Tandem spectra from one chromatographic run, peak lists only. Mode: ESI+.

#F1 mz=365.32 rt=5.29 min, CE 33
strong (>30%): 243.09
medium (5-30%): 244.21 347.24
weak (<5%): 319.36

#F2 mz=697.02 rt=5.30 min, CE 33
strong (>30%): 221.09 377.23 485.85 577.57 595.74 597.62 624.97 629.60 637.48 639.76 663.66 664.76 665.82 677.70 678.52 679.49
medium (5-30%): 352.18 357.32 389.48 417.68 447.47 499.48 603.77 618.06 622.65 638.74 653.41 661.52

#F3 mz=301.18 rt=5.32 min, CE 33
strong (>30%): 245.14
medium (5-30%): 170.86 246.21
weak (<5%): 283.44

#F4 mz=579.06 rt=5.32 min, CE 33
strong (>30%): 301.12

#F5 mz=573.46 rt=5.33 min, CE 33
strong (>30%): 294.62 301.12 437.15 505.23 526.47 527.40 540.46 541.75 555.45 556.64
medium (5-30%): 285.53 303.32 369.38 378.96 383.50 417.56 454.00 460.55 485.49 489.41 506.47 514.33 515.86 528.27 542.76 553.30 554.45 564.75

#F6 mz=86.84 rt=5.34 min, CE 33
strong (>30%): 86.91
medium (5-30%): 85.92

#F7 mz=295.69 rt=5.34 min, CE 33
strong (>30%): 226.93 277.36
medium (5-30%): 233.01 235.07 249.24 250.67 263.19 276.48 280.46
weak (<5%): 138.93 165.07 195.08 217.04 218.57 221.18 231.04 239.11 245.41 252.03 254.24 259.34 262.38 264.20 265.01 267.18 278.33 279.10 281.23

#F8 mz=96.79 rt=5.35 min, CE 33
strong (>30%): 95.92
medium (5-30%): 96.92

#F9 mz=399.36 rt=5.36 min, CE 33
strong (>30%): 299.11
medium (5-30%): 199.05 300.25

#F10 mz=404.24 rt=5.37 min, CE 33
strong (>30%): 387.19
weak (<5%): 369.51

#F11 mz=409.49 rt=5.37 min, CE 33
strong (>30%): 273.06 341.34 363.27 390.51 391.23
medium (5-30%): 154.95 166.30 186.17 195.22 202.88 211.30 223.17 226.93 239.16 265.11 302.45 304.18 323.22 328.20 336.45 361.36 362.23 365.47 373.15 375.54 376.43 377.92 393.85

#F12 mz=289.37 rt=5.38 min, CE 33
strong (>30%): 271.27
medium (5-30%): 231.24 245.23
weak (<5%): 133.07 135.01 147.04 161.07 187.25 191.24 201.17 205.18 215.13 229.19 272.08

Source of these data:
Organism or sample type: Nicotiana tabacum
Material: leaf
Method: LC-MS positive ion mode, Thermo LTQ
Strain: White Burley
Data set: M-CMV infected Nicotiana tabacum
